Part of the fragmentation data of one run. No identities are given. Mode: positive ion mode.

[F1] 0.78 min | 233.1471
83.022 567
94.063 567
174.067 675
181.087 513
182.077 675
183.081 540
188.152 999
193.082 513
199.094 783
203.936 594
213.921 648
215.143 702
218.142 594

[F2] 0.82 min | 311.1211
119.048 127
123.047 220
130.048 131
136.075 427
147.049 141
165.055 868
166.060 127
168.044 113
182.056 122
182.081 999
204.090 122
248.088 314
248.110 277
265.105 145
269.033 122
273.023 150
278.081 131
309.135 464

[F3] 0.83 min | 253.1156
97.065 84
119.074 236
139.050 236
177.066 183
177.106 206
192.089 160
235.101 183
236.928 229
237.219 191
253.118 999

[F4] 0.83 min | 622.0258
225.841 212
227.917 126
237.038 190
247.932 126
269.906 184
288.938 161
293.229 138
307.126 172
309.949 144
311.114 195
455.981 155
475.960 212
477.992 166
478.967 132
558.027 155
598.276 161
612.678 132
622.027 999

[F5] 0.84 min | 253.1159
139.049 345
140.054 144
167.065 134
191.119 113
217.105 103
218.104 113
235.205 98
237.222 185
253.117 999

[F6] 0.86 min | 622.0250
228.977 165
248.920 159
261.952 159
265.949 159
269.925 159
271.909 159
289.948 165
294.099 153
309.953 147
332.957 153
338.977 153
362.959 257
393.978 337
442.939 159
454.184 153
475.995 245
619.306 147
622.031 999

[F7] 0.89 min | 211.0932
89.065 151
99.047 132
105.022 132
121.037 151
123.046 176
129.103 126
137.095 239
149.060 478
150.066 170
151.031 88
174.992 163
195.094 327
195.123 999
196.125 396
211.094 364

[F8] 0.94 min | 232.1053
94.065 139
95.052 171
113.058 158
144.101 196
153.094 139
158.102 152
188.040 114
188.118 651
188.198 95
196.104 164
198.109 164
203.936 164
205.038 202
209.067 202
214.102 133
215.126 215
224.225 38
232.109 999

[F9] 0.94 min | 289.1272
113.065 255
156.082 189
169.060 112
174.102 133
184.044 122
199.035 117
212.061 153
212.081 87
215.123 102
218.145 97
228.074 127
230.074 117
231.067 112
231.103 148
254.999 168
267.989 122
286.007 102
289.128 999

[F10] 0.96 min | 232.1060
94.058 696
155.072 482
171.117 107
185.091 625
188.117 999
189.120 500
205.047 250
207.014 375
208.975 393
216.123 339
217.140 303

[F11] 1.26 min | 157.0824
131.974 246
132.082 253
139.075 268
157.082 999

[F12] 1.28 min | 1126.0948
159.087 166
171.065 135
188.068 567
189.082 151
202.149 156
205.097 999
206.103 114
370.119 161
561.027 109
583.723 99
664.096 135
677.895 120
700.153 177
744.057 120
921.263 125
922.001 291
922.980 146
987.488 172

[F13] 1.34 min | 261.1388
86.096 581
126.053 674
132.103 743
133.107 604
137.095 488
191.028 395
198.086 557
198.112 999
210.250 139
243.030 418
244.118 976
245.074 279

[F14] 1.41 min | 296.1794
134.104 261
136.069 279
167.124 324
183.099 999
184.111 333
201.114 189
217.076 180
217.097 117
235.102 198
242.959 261
255.225 216
261.126 279
277.122 171

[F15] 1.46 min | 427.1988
117.094 136
147.080 221
219.069 100
223.090 200
224.094 114
225.096 999
225.237 100
226.063 150
226.092 178
229.118 143
267.060 150
269.013 171
328.896 86
367.220 164

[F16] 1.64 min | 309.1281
117.094 170
121.038 294
151.092 214
183.132 277
193.073 178
253.047 170
279.228 89
282.077 214
284.924 196
309.130 999

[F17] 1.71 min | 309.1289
85.030 884
139.037 500
249.102 999
254.096 730
261.045 768
267.086 922
272.918 231
276.866 615
293.171 845

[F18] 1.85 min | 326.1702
95.058 336
156.077 221
160.081 188
165.109 237
167.067 270
187.107 188
196.082 139
207.151 49
235.104 237
262.117 147
265.066 205
279.188 279
282.190 156
284.060 131
307.157 254
326.170 999

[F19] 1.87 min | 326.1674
95.055 243
109.027 252
116.070 200
123.081 182
131.079 261
158.967 226
159.082 217
167.036 200
171.054 209
173.126 174
179.080 287
213.124 165
235.153 200
275.053 174
307.126 139
308.156 174
311.181 321
326.170 999

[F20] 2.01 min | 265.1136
116.070 236
120.080 291
121.057 82
134.051 218
137.098 191
143.127 218
167.026 182
223.079 227
237.038 218
247.042 245
247.080 291
249.075 209
249.128 236
265.116 999

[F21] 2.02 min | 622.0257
139.038 200
204.025 200
212.117 178
225.926 221
227.917 228
245.940 243
248.921 193
248.980 207
262.127 185
285.967 228
289.945 193
311.937 271
391.972 185
423.210 221
476.007 385
478.964 214
479.016 193
622.027 999

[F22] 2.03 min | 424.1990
123.043 138
139.041 500
145.049 96
165.053 186
167.065 118
177.008 112
207.063 138
223.055 93
223.094 999
224.096 106
225.076 150
225.106 183
270.090 96
291.089 833
292.090 224
294.113 93
391.716 96
422.280 115

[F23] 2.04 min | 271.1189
169.066 87
184.080 72
206.081 72
212.061 78
212.099 102
213.075 63
225.133 105
226.096 78
228.110 200
229.116 90
229.137 75
243.052 66
248.999 45
252.079 42
254.099 99
257.080 69
260.026 99
271.122 999

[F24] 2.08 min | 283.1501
149.065 129
173.048 299
177.008 177
183.100 251
191.023 170
207.094 136
223.091 245
227.067 299
238.147 129
246.104 197
257.096 163
264.078 150
264.117 190
265.261 177
266.092 143
266.163 265
281.101 170
283.150 999

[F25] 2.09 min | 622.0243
185.954 248
201.083 233
211.094 197
230.940 248
250.050 219
274.931 255
285.964 182
331.946 190
351.965 182
392.051 182
393.965 248
396.967 241
414.954 190
535.080 262
540.020 262
541.006 219
599.573 197
622.031 999

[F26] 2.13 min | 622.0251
183.106 268
191.957 250
212.916 241
227.927 277
245.976 285
254.933 259
319.104 303
335.069 285
349.969 241
351.188 294
368.240 268
373.953 241
387.184 241
393.971 241
414.971 277
523.156 303
619.059 250
622.027 999

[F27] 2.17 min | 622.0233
127.077 236
177.055 180
184.975 173
186.087 215
189.965 201
239.066 229
248.920 180
269.936 194
277.119 194
286.128 173
287.943 215
311.940 166
420.110 166
455.989 222
539.996 278
558.021 173
612.283 166
622.024 999

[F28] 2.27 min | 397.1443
86.098 279
139.049 237
167.077 245
201.091 220
227.061 254
227.097 169
234.098 245
235.092 169
243.095 195
251.096 178
303.171 203
331.052 229
345.127 195
371.072 288
379.192 254
380.120 169
387.964 195
397.144 999

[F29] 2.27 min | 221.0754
123.039 277
143.001 170
187.137 241
205.135 143
221.076 999

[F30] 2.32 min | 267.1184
107.051 191
120.078 191
125.078 184
161.093 213
165.163 205
178.061 163
197.140 184
204.144 248
208.141 113
224.166 205
225.130 255
227.115 135
233.157 170
248.095 163
251.118 156
251.197 205
259.182 205
267.116 999

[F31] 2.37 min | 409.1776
85.028 91
93.069 121
146.109 106
181.079 110
201.125 121
211.105 76
241.153 72
255.037 114
272.125 83
278.150 117
289.144 68
372.148 110
375.116 102
389.822 95
390.227 76
391.183 95
393.179 117
409.182 999

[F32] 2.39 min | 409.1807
110.074 94
116.098 98
185.127 118
211.065 126
213.075 90
223.094 135
241.140 86
244.136 110
251.128 159
265.112 86
292.125 139
316.051 135
359.182 106
367.083 94
371.215 122
378.983 94
393.191 106
409.182 999

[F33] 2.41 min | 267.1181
95.086 646
113.962 823
123.081 793
147.042 294
151.073 705
182.045 999
184.107 705
185.137 793
205.135 441
239.174 705
239.266 705
240.173 294
245.043 999
248.936 764
249.052 558
249.106 617
249.150 911

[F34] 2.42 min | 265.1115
111.081 675
141.055 648
151.112 729
161.098 594
162.073 918
175.878 162
182.976 783
202.092 513
228.128 891
229.146 999
230.148 594
244.084 702
246.148 675
249.147 918

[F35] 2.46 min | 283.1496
99.043 308
111.085 393
125.056 287
153.054 170
193.087 85
196.071 266
209.073 213
214.009 383
220.138 234
241.016 298
244.040 244
265.117 521
265.222 223
265.257 244
266.046 223
268.122 223
278.234 191
283.152 999

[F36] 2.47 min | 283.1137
87.041 62
113.060 96
139.110 78
167.101 78
193.054 84
201.003 59
213.182 93
218.089 72
223.091 124
223.123 109
238.019 62
238.995 87
241.112 93
265.148 68
267.119 81
267.155 65
281.135 159
283.116 999

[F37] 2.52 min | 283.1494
95.054 118
136.118 125
153.010 115
163.147 90
167.102 107
177.010 125
187.115 97
197.070 125
205.201 107
209.084 93
217.119 104
240.052 104
242.079 107
247.131 100
249.153 90
251.101 150
265.145 107
283.150 999

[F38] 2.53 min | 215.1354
95.076 182
109.102 170
155.104 194
158.992 139
163.058 36
171.073 103
181.066 139
181.090 254
197.120 121
215.137 999

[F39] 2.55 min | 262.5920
107.083 493
121.105 506
159.084 426
170.114 440
178.074 493
209.151 559
210.100 466
217.114 413
227.075 999
231.064 506
233.072 573
242.082 519
244.158 413
246.186 919
247.139 453
251.087 453
260.094 413
261.090 440

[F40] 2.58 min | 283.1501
140.051 266
168.090 193
171.086 185
205.075 185
207.100 282
211.111 185
212.070 201
223.099 298
229.070 258
247.092 242
247.136 210
248.132 234
249.109 193
263.131 250
265.139 234
266.147 210
281.134 258
283.150 999

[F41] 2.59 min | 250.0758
91.057 278
97.033 366
107.053 377
115.038 444
143.001 355
151.073 278
156.083 333
165.068 344
176.034 466
184.055 311
193.059 544
201.007 300
215.126 289
217.129 389
219.019 289
231.203 300
236.064 322
250.074 999

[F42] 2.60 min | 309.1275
130.042 197
177.084 75
184.104 156
193.068 136
217.158 116
221.117 231
247.126 156
249.078 88
273.073 156
280.120 143
282.837 61
291.122 163
291.211 170
293.141 163
294.117 102
307.151 136
307.179 129
309.131 999

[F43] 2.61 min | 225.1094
95.087 717
99.038 589
105.071 538
113.027 666
113.966 845
121.064 717
125.096 589
137.077 794
139.117 999
143.113 768
149.063 589
150.090 512
152.946 615
164.064 615
165.124 666
201.170 973
207.125 589
225.108 768

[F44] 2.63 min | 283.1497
136.078 223
167.103 184
177.039 177
200.073 171
205.124 151
207.100 204
225.184 151
229.034 230
231.106 164
235.985 191
245.115 158
249.191 184
251.134 151
263.154 164
267.106 158
281.141 171
281.255 158
283.149 999

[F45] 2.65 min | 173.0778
111.082 352
129.099 340
137.098 216
148.058 238
149.058 454
157.088 999
161.063 386
173.079 329

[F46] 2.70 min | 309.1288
87.045 160
112.089 183
129.058 160
136.071 143
165.091 160
165.165 188
177.005 166
181.052 143
181.098 166
182.094 166
211.082 143
215.038 154
234.043 177
276.089 188
292.102 154
293.124 183
293.153 240
309.133 999

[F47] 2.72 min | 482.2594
97.098 264
167.071 264
181.060 216
198.120 216
210.062 216
226.102 248
239.091 248
239.124 232
247.148 216
263.124 224
265.103 224
265.142 320
267.119 248
267.155 999
276.016 272
299.120 256
386.189 224
482.262 416

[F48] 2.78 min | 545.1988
192.102 236
231.043 197
265.147 244
275.133 212
283.155 205
290.151 244
306.077 338
307.151 283
319.150 205
321.124 236
324.161 244
352.170 275
353.202 205
360.145 268
526.079 315
530.304 244
542.285 220
545.203 999

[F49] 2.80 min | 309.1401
99.083 70
125.056 51
135.114 71
139.051 108
151.056 59
160.081 57
165.073 62
165.091 48
173.116 57
181.043 53
183.138 51
190.053 57
201.077 59
233.124 48
291.150 49
293.062 49
307.170 53
309.143 999

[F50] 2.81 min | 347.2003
125.060 151
142.121 197
175.095 171
185.129 204
193.046 191
203.107 191
211.074 191
216.117 223
247.092 158
251.090 217
273.142 191
280.100 177
295.159 250
301.070 184
329.214 171
331.216 164
337.131 210
347.202 999

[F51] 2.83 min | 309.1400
107.067 59
119.084 111
121.040 69
121.066 222
135.088 91
139.048 124
181.130 91
185.102 69
191.078 75
215.105 82
220.046 124
247.151 69
274.054 101
289.093 72
291.134 111
303.091 88
307.146 131
309.141 999

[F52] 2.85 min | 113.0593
112.078 200
113.060 999

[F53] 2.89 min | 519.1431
132.105 190
166.085 204
181.050 262
182.048 182
212.134 197
229.046 226
257.032 211
261.000 204
265.141 211
285.102 190
306.160 306
345.146 197
357.132 197
367.094 190
489.150 204
507.106 226
517.273 197
519.148 999

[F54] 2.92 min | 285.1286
113.056 89
145.047 140
151.048 115
158.104 115
181.050 149
183.111 123
201.165 72
202.069 128
209.119 115
241.075 136
241.106 128
241.152 72
267.129 77
267.158 123
268.198 102
269.076 111
279.038 89
285.131 999

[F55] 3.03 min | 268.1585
89.037 738
97.096 238
121.064 547
145.094 571
149.092 904
167.108 500
168.067 690
191.108 594
204.152 405
207.122 380
209.118 927
222.900 309
233.105 594
238.094 999
249.143 405
251.131 523
251.159 785

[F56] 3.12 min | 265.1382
99.043 175
111.081 139
123.066 144
123.084 211
136.073 180
145.056 139
167.106 134
190.041 155
192.136 185
208.110 134
209.117 221
210.120 165
229.076 170
231.139 149
249.115 144
249.152 237
255.126 185
265.141 999

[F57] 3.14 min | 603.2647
151.017 585
161.073 509
201.057 773
211.096 999
225.058 528
235.095 490
256.069 509
261.038 490
316.059 679
326.179 528
340.133 565
359.107 509
363.175 660
415.197 585
441.143 999
446.690 660
463.209 641
509.189 622

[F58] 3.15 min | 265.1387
95.099 55
127.075 57
145.102 53
173.063 55
173.092 51
189.128 69
195.115 57
197.045 51
205.086 55
209.118 136
211.143 55
217.087 69
223.099 57
235.095 69
247.083 55
249.146 138
249.194 53
265.140 999

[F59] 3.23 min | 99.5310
78.998 999

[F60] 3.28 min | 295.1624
85.032 153
109.108 145
121.037 145
135.093 119
142.074 132
165.083 132
176.077 170
181.058 128
192.092 119
203.152 132
234.043 128
237.023 123
251.125 145
259.179 119
277.153 829
278.163 208
283.098 153
295.165 999

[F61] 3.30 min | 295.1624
121.039 315
133.061 141
159.055 192
171.047 128
177.079 160
191.117 187
193.112 146
194.068 146
199.076 155
211.077 128
219.079 128
235.120 178
237.036 155
237.088 210
251.109 187
277.153 780
279.139 716
295.164 999

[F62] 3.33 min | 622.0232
97.032 213
124.036 246
151.039 220
181.049 999
199.061 213
233.069 240
247.992 186
265.154 260
266.137 280
282.134 186
298.157 186
325.092 220
332.155 233
343.099 300
351.185 186
351.237 193
433.987 220
622.029 992

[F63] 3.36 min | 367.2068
113.101 102
117.089 112
157.092 119
184.104 98
251.124 459
252.129 284
263.153 95
265.141 109
293.134 137
294.134 88
309.164 179
333.165 91
348.105 112
349.105 102
349.202 249
350.200 168
365.153 109
367.210 999

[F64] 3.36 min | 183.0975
113.056 261
123.081 288
129.989 99
137.135 207
142.048 306
143.087 243
148.975 243
155.002 108
156.135 153
157.139 243
159.969 270
166.090 108
167.106 405
183.099 999

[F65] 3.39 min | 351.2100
105.071 124
123.044 120
133.084 107
137.090 115
191.130 128
219.146 141
235.092 115
275.156 120
313.162 124
317.178 162
322.216 115
332.118 98
332.264 98
333.161 111
333.195 141
335.156 188
349.153 115
351.213 999

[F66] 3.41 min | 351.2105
101.058 220
129.090 241
173.116 156
184.096 184
202.993 205
207.091 213
207.137 184
233.069 213
235.094 255
240.874 170
271.108 198
277.095 269
285.122 170
291.112 184
292.156 177
299.186 156
349.164 184
351.214 999

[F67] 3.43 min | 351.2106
99.086 188
121.099 157
137.102 157
189.125 157
202.086 214
204.132 146
235.094 235
236.091 178
258.150 173
263.154 188
271.098 146
291.179 167
307.182 167
322.105 157
323.186 167
335.203 178
335.287 162
351.211 999

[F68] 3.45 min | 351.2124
123.128 173
186.127 186
195.062 160
235.153 154
242.077 173
251.175 205
261.321 160
263.163 179
281.011 186
293.130 192
293.183 282
306.216 192
307.151 160
317.096 288
330.100 166
332.231 154
349.189 218
351.211 999

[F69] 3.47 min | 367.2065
125.060 300
133.047 212
150.107 274
161.098 203
167.103 310
175.076 212
196.902 265
205.127 230
209.122 221
211.093 239
211.128 362
245.161 265
256.110 310
303.170 221
349.238 230
365.160 203
365.196 690
367.205 999

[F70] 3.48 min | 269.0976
109.065 189
157.087 129
175.105 272
230.090 212
233.164 212
235.104 174
248.927 166
251.162 189
253.085 174
267.057 182
269.101 999

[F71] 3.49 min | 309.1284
85.065 133
107.048 78
121.101 151
125.096 82
143.108 119
151.075 78
166.090 78
167.070 78
197.165 101
209.154 96
235.056 110
249.049 101
249.137 119
290.110 170
291.143 110
293.168 92
293.236 124
309.131 999

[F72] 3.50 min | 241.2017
81.072 96
95.084 104
97.110 100
123.117 354
124.122 166
125.011 96
137.060 133
140.142 96
161.098 100
189.129 146
197.191 104
205.116 117
207.140 112
208.116 121
223.118 125
223.137 96
225.118 179
241.204 999

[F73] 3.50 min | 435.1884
107.051 228
121.038 346
135.079 236
147.083 260
165.066 252
189.112 236
193.121 212
216.106 228
227.127 244
243.133 236
245.136 496
253.184 212
319.125 299
337.175 228
398.286 220
418.183 268
419.192 275
435.194 999

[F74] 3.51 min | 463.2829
141.086 687
191.139 604
231.119 666
234.083 749
237.078 708
239.087 562
248.123 999
249.150 583
265.138 562
289.141 791
295.132 625
297.130 708
321.131 604
326.186 562
343.214 708
343.686 770
344.233 541
429.249 562

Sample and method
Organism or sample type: Homo sapiens
Acquired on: maXis
Preparation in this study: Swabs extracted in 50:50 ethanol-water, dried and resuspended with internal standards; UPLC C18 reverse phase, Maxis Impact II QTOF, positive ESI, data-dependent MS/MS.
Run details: method: reverse phase C18, positive ESI, Maxis Impact II; material: skin swab, upper back; time: Week 3; clinical group: healthy
Title: Lululemon clothes study
Tags: clothes, beauty
Repository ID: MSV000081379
